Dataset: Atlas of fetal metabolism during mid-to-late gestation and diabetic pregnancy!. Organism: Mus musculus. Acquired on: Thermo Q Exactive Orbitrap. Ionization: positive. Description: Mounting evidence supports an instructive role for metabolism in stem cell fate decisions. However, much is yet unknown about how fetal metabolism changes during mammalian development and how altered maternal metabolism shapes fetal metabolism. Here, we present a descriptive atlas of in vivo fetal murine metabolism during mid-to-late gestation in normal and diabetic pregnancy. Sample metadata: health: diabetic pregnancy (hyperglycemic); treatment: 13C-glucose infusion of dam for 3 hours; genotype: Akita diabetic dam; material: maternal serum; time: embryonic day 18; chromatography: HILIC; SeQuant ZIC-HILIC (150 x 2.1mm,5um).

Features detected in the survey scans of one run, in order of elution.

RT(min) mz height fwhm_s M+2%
10.06 135.066 1.9e4 385 -
10.11 337.060 1.5e5 16 -
10.11 337.123 7.9e4 16 -
10.11 435.037 5.9e4 16 -
10.11 309.164 5.9e4 20 -
10.11 527.955 5.2e4 16 -
10.11 315.156 3.8e4 20 -
10.11 240.141 3.4e4 60 -
10.11 230.139 3.2e4 63 -
10.11 492.986 3.0e4 16 -
10.11 549.936 2.4e4 13 -
10.11 162.076 1.9e4 60 -
10.11 257.148 1.9e4 60 -
10.11 451.001 1.8e4 13 -
10.11 198.097 1.8e4 60 -
10.11 413.042 1.6e4 13 -
10.11 228.231 1.5e4 385 -
10.11 213.159 1.5e4 116 -
10.11 280.161 1.5e4 50 -
10.17 142.948 1.5e5 16 -
10.17 156.076 1.0e5 26 -
10.17 238.037 6.0e4 13 -
10.17 124.087 4.5e4 63 -
10.17 205.154 3.9e4 20 -
10.17 240.924 3.8e4 13 -
10.17 122.081 3.7e4 53 -
10.17 220.924 3.6e4 13 -
10.17 164.929 3.4e4 13 -
10.17 212.105 3.3e4 53 -
10.17 383.216 2.2e4 63 -
10.17 128.953 2.1e4 13 -
10.17 160.096 2.0e4 60 -
10.17 166.143 1.7e4 116 -
10.17 315.184 1.7e4 16 -
10.17 261.120 1.5e4 13 -
10.17 212.053 1.3e4 37 -
10.17 141.091 1.1e4 105 -
10.22 613.156 8.7e4 13 -
10.22 76.040 4.7e4 56 -
10.22 311.198 3.1e4 26 -
10.22 394.144 2.2e4 20 -
10.22 158.922 2.1e4 13 -
10.22 410.029 1.6e4 13 -
10.22 143.081 1.3e4 108 -
10.22 227.211 1.2e4 109 -
10.28 122.027 9.9e4 63 -
10.28 147.076 7.5e4 53 -
10.28 194.065 6.0e4 20 -
10.28 177.039 4.7e4 17 -
10.28 100.123 2.6e4 23 -
10.28 100.085 2.1e4 33 -
10.28 291.048 1.9e4 13 -
10.28 171.137 1.9e4 53 -
10.28 132.076 1.5e4 37 -
10.28 338.242 1.1e4 20 -
10.28 160.133 8.3e3 30 -
10.28 166.097 7.8e3 23 -
10.33 142.938 2.0e5 30 -
10.33 112.087 8.8e4 43 -
10.33 198.943 6.6e4 23 -
10.33 370.096 4.6e4 16 -
10.33 164.920 3.1e4 23 -
10.33 83.086 2.8e4 26 -
10.33 435.027 2.2e4 13 -
10.33 100.139 2.1e4 26 -
10.33 318.891 2.0e4 27 -
10.33 278.909 1.4e4 40 -
10.33 212.137 1.0e4 46 -
10.33 276.920 9.2e3 13 -
10.33 257.168 7.8e3 53 -
10.39 293.150 1.1e5 23 -
10.39 429.010 4.6e4 20 -
10.39 158.912 3.9e4 23 -
10.39 278.861 2.3e4 23 -
10.39 331.073 1.9e4 16 -
10.39 310.981 1.7e4 17 -
10.39 294.117 1.1e4 17 -
10.39 166.086 1.1e4 53 -
10.39 254.938 1.1e4 40 -
10.39 401.246 9.4e3 81 -
10.44 176.961 1.1e5 33 -
10.44 293.038 9.7e4 20 -
10.44 103.087 8.1e4 23 -
10.44 193.987 5.1e4 30 -
10.44 212.059 4.3e4 17 -
10.44 240.905 4.1e4 20 -
10.44 120.956 2.4e4 17 -
10.44 256.927 2.2e4 17 -
10.44 273.906 2.2e4 17 -
10.44 580.940 2.0e4 13 -
10.44 625.912 1.9e4 17 -
10.44 191.033 1.5e4 13 -
10.44 202.957 1.3e4 20 -
10.44 219.983 1.2e4 20 -
10.44 156.101 9.3e3 105 -
10.44 217.987 9.1e3 16 -
10.44 185.117 8.5e3 57 -
10.44 332.184 8.4e3 46 -
10.44 365.205 8.3e3 92 -
10.50 252.976 3.7e5 17 -
10.50 137.983 3.2e5 17 -
10.50 363.014 1.4e5 13 -
10.50 230.994 1.1e5 17 -
10.50 367.969 1.0e5 17 -
10.50 482.963 7.1e4 13 -
10.50 292.967 7.0e4 17 -
10.50 235.950 7.0e4 17 -
10.50 250.016 6.2e4 13 -
10.50 153.957 4.5e4 17 -
10.50 372.925 4.4e4 17 -
10.50 254.972 3.3e4 17 -
10.50 469.033 3.2e4 13 -
10.50 306.025 2.7e4 13 -
10.50 268.950 2.6e4 17 -
10.50 487.918 2.4e4 17 -
10.50 179.009 2.4e4 17 -
10.50 602.912 2.4e4 13 -
10.50 452.007 1.2e4 36 -
10.50 473.988 1.1e4 17 -
10.50 173.136 9.8e3 102 -
10.50 244.117 9.7e3 40 -
10.50 173.116 7.6e3 95 -
10.55 257.931 1.2e5 23 -
10.55 371.018 8.6e4 40 -
10.55 262.887 6.2e4 23 -
10.55 192.050 5.9e4 17 -
10.55 183.965 3.6e4 23 -
10.55 212.015 3.4e4 50 -
10.55 388.045 3.3e4 30 -
10.55 259.927 1.3e4 13 -
10.55 220.915 1.2e4 17 -
10.55 293.026 1.1e4 20 -
10.55 377.880 1.1e4 17 -
10.55 369.023 1.0e4 23 -
10.55 144.934 7.3e3 20 -
10.55 194.138 7.2e3 50 -
10.61 354.025 2.4e4 10 -
10.61 393.000 1.8e4 37 -
10.61 238.179 7.3e3 30 -
10.66 334.964 5.8e4 10 -
10.66 205.129 4.6e4 17 -
10.66 331.052 3.5e4 17 -
10.66 200.183 7.7e3 95 -
10.72 236.997 2.1e5 43 14
10.72 214.929 3.0e4 13 -
10.72 334.974 1.5e4 58 -
10.72 240.007 1.5e4 23 -
10.72 253.974 1.4e4 30 -
10.72 220.181 7.9e3 82 -
10.72 200.200 6.9e3 85 -
10.78 193.034 3.9e5 16 -
10.78 408.045 2.8e5 16 -
10.78 213.070 2.6e5 16 -
10.78 147.028 2.3e5 16 -
10.78 409.048 2.1e5 16 -
10.78 231.993 2.0e5 16 -
10.78 268.065 1.7e5 13 -
10.78 410.051 1.3e5 13 -
10.78 194.037 1.1e5 16 -
10.78 232.996 1.0e5 16 -
10.78 175.023 9.3e4 16 -
10.78 175.144 9.3e4 13 -
10.78 256.042 8.5e4 16 -
10.78 172.116 7.0e4 125 -
10.78 139.002 6.7e4 16 -
10.78 308.090 6.2e4 56 -
10.78 509.170 5.9e4 16 -
10.78 269.069 5.4e4 13 -
10.78 120.065 5.3e4 59 -
10.78 195.041 5.3e4 16 -
10.78 233.999 4.9e4 16 -
10.78 232.987 4.5e4 16 -
10.78 252.971 3.9e4 26 -
10.78 296.096 3.6e4 13 -
10.78 180.086 3.3e4 63 -
10.78 314.053 2.8e4 13 -
10.78 270.072 2.6e4 13 -
10.78 176.027 2.6e4 13 -
10.78 228.122 2.6e4 69 -
10.78 157.013 2.5e4 16 -
10.78 136.042 2.4e4 56 -
10.78 398.954 2.3e4 16 -
10.78 392.010 2.2e4 13 -
10.78 393.999 2.2e4 20 -
10.78 351.102 2.1e4 13 -
10.78 426.102 1.9e4 16 -
10.78 292.992 1.6e4 16 -
10.78 235.003 1.4e4 16 -
10.78 269.976 1.4e4 16 -
10.78 238.091 1.4e4 13 -
10.78 531.153 1.3e4 13 -
10.78 168.123 1.3e4 112 -
10.78 622.005 1.2e4 13 -
10.78 396.966 1.1e4 13 -
10.78 251.069 1.0e4 16 -
10.78 198.148 6.0e3 75 -
10.83 429.023 2.0e5 16 -
10.83 430.027 1.1e5 16 -
10.83 431.030 8.1e4 16 -
10.83 215.050 5.9e4 16 -
10.83 129.018 5.2e4 16 -
10.83 214.934 5.0e4 13 -
10.83 432.033 4.9e4 16 -
10.83 266.965 4.0e4 20 -
10.83 409.018 3.5e4 13 -
10.83 444.997 3.0e4 23 -
10.83 410.020 1.9e4 13 -
10.83 283.992 1.8e4 20 -
10.83 288.947 1.7e4 20 -
10.83 643.031 1.6e4 13 -
10.83 446.000 1.5e4 13 -
10.83 447.004 1.2e4 13 -
10.83 176.092 1.2e4 105 -
10.83 146.117 7.3e3 40 -
10.88 133.078 3.6e4 20 -
10.88 214.978 2.7e4 16 -
10.88 448.084 9.9e3 41 -
10.88 171.172 6.9e3 76 -
10.94 213.120 5.8e4 16 -
10.94 673.227 1.6e4 30 -
10.94 561.112 1.3e4 13 -
10.94 451.004 8.9e3 23 -
11.00 344.183 7.7e4 20 -
11.00 347.105 7.6e4 16 23
11.00 136.107 6.8e4 13 -
11.00 177.086 5.2e4 17 -
11.00 70.066 2.6e4 17 -
11.00 467.064 1.7e4 17 -
11.00 385.144 1.6e4 13 -
11.00 119.081 1.4e4 13 -
11.00 425.186 1.1e4 13 -
11.00 357.248 1.1e4 23 -
11.00 145.097 8.1e3 56 -
11.00 205.154 6.2e3 13 -
11.00 211.074 5.5e3 13 -
11.05 155.079 3.7e5 20 4
11.05 133.081 7.9e4 13 -
11.05 163.107 6.4e4 23 -
11.05 177.060 6.0e4 17 -
11.05 265.186 6.0e4 13 -
11.05 133.137 6.0e4 13 -
11.05 134.094 5.0e4 20 -
11.05 133.115 4.7e4 10 -
11.05 171.053 2.5e4 23 -
11.05 133.054 2.4e4 10 -
11.05 275.037 2.0e4 13 -
11.05 133.104 1.9e4 17 -
11.05 253.055 1.8e4 20 -
11.05 369.086 1.8e4 13 -
11.05 116.104 1.4e4 17 -
11.05 217.053 1.1e4 17 -
11.05 185.089 1.1e4 17 -
11.05 138.052 8.3e3 13 -
11.05 117.102 5.2e3 53 -
11.10 133.091 2.9e4 20 -
11.10 337.060 7.1e3 49 -
11.10 72.081 6.6e3 17 -
11.10 177.123 6.2e3 13 -
11.16 218.149 1.2e4 24 -
11.22 258.979 1.8e4 56 -
11.27 356.955 8.2e3 42 -
11.27 172.109 4.8e3 35 -
11.34 189.134 2.0e5 25 -
11.34 161.151 4.6e4 21 -
11.34 146.027 4.9e3 31 -
11.34 113.071 4.0e3 35 -
11.40 183.110 3.3e5 18 -
11.40 205.092 1.0e5 18 -
11.40 130.086 8.4e4 18 -
11.40 372.215 7.6e4 18 -
11.40 281.086 6.9e4 18 -
11.40 162.125 4.4e4 18 -
11.40 144.101 3.5e4 21 -
11.40 375.136 3.2e4 18 -
11.40 303.068 3.1e4 18 -
11.40 205.118 2.1e4 18 -
11.40 199.084 1.8e4 18 -
11.40 245.084 1.5e4 18 -
11.40 74.097 1.5e4 385 -
11.40 359.063 1.4e4 18 -
11.40 221.065 1.2e4 18 -
11.40 397.118 9.1e3 14 -
11.40 188.139 8.4e3 18 -
11.40 309.093 6.5e3 25 -
11.40 330.072 5.8e3 56 -
11.40 492.986 5.3e3 42 -
11.40 190.143 5.3e3 53 -
11.40 226.107 4.9e3 32 -
11.40 186.123 4.4e3 45 -
11.40 91.055 3.9e3 25 -
11.40 254.938 3.6e3 32 -
11.45 161.106 5.5e4 21 -
11.45 161.114 1.9e4 14 -
11.45 183.101 7.0e3 49 -
11.45 136.061 6.1e3 56 -
11.45 177.102 5.3e3 25 -
11.45 164.136 5.3e3 28 -
11.45 153.091 5.2e3 56 -
11.45 154.086 5.1e3 53 -
11.45 174.148 4.5e3 32 -
11.45 151.086 4.3e3 35 -
11.45 200.128 4.2e3 42 -
11.45 241.085 4.2e3 49 -
11.45 188.175 4.1e3 53 -
11.45 315.148 4.1e3 42 -
11.45 232.118 4.0e3 32 -
11.45 271.226 3.6e3 32 -
11.45 278.210 3.6e3 25 -
11.51 261.120 1.8e4 35 -
11.51 410.030 9.9e3 42 -
11.51 167.106 5.9e3 59 -
11.51 370.981 4.8e3 18 -
11.51 122.060 4.8e3 49 -
11.51 235.117 4.6e3 42 -
11.51 262.143 4.5e3 35 -
11.51 180.101 4.5e3 25 -
11.51 251.069 4.1e3 22 -
11.57 250.037 5.0e4 22 -
11.57 198.943 2.1e4 42 -
11.57 272.019 1.7e4 18 -
11.57 240.924 1.5e4 42 -
11.57 354.034 1.3e4 39 -
11.57 300.891 9.5e3 36 -
11.57 375.936 9.4e3 36 -
11.57 212.032 9.0e3 35 -
11.57 202.068 8.0e3 35 -
11.57 276.920 7.1e3 35 -
11.57 346.980 6.7e3 36 -
11.57 353.025 6.3e3 42 -
11.57 351.936 6.2e3 32 -
11.57 280.934 5.3e3 32 -
11.57 296.257 4.9e3 35 -
11.57 281.266 4.7e3 14 -
11.57 224.128 4.4e3 39 -
11.57 84.045 4.4e3 49 -
11.57 171.120 3.9e3 49 -
11.57 220.177 3.7e3 25 -
11.63 193.094 3.9e4 42 -
11.63 168.946 2.2e4 28 -
11.63 262.906 1.5e4 35 -
11.63 203.150 1.4e4 22 -
11.63 297.960 1.2e4 39 -
11.63 313.982 9.7e3 39 -
11.63 319.160 8.3e3 22 -
11.63 198.000 8.1e3 42 -
11.63 183.974 7.6e3 36 -
11.63 160.108 7.0e3 18 -
11.63 274.993 6.8e3 42 -
11.63 273.959 6.8e3 36 -
11.63 250.993 6.4e3 35 -
11.63 236.898 6.0e3 32 -
11.63 251.977 6.0e3 32 -
11.63 136.075 5.6e3 56 -
11.63 434.037 5.1e3 29 -
11.63 216.066 5.0e3 39 -
11.69 142.948 1.4e5 42 -
11.69 128.953 5.9e4 42 -
11.69 164.930 5.4e4 39 -
11.69 220.925 3.9e4 39 -
11.69 158.922 1.9e4 42 -
11.69 197.016 1.4e4 39 -
11.69 180.903 1.4e4 35 -
11.69 396.915 1.3e4 28 -
11.69 391.959 1.2e4 35 -
11.69 380.893 1.0e4 32 -
11.69 402.874 8.6e3 22 -
11.69 302.916 8.5e3 35 -
11.69 324.898 8.4e3 29 -
11.69 186.911 8.3e3 36 -
11.69 295.972 5.8e3 15 -
11.69 246.921 5.6e3 18 -
11.69 140.959 5.1e3 18 -
11.69 298.901 4.8e3 14 -
11.69 201.112 4.8e3 39 -
11.69 378.900 4.5e3 22 -
11.69 201.123 4.5e3 49 -
11.75 144.927 3.1e4 35 -
11.75 256.058 2.2e4 35 -
11.75 400.886 1.4e4 28 -
11.75 322.909 1.3e4 28 -
11.75 242.906 1.1e4 32 -
11.75 209.068 9.4e3 28 -
11.75 318.938 9.2e3 35 -
11.75 184.919 8.0e3 32 -
11.75 164.920 5.0e3 29 -
11.75 300.927 4.1e3 15 -
11.81 325.159 3.7e4 21 -
11.81 487.211 1.6e4 18 -
11.81 216.170 1.2e4 14 -
11.81 347.141 1.0e4 14 -
11.81 244.932 7.2e3 35 -
11.81 307.076 6.1e3 18 -
11.81 192.167 4.9e3 49 -
11.81 118.100 4.4e3 18 -
11.87 284.196 8.9e4 24 -
11.92 147.130 2.1e5 30 -
11.92 84.081 1.1e5 13 -
11.92 289.052 5.3e4 40 -
11.92 260.171 3.2e4 17 -
11.92 345.047 2.8e4 36 -
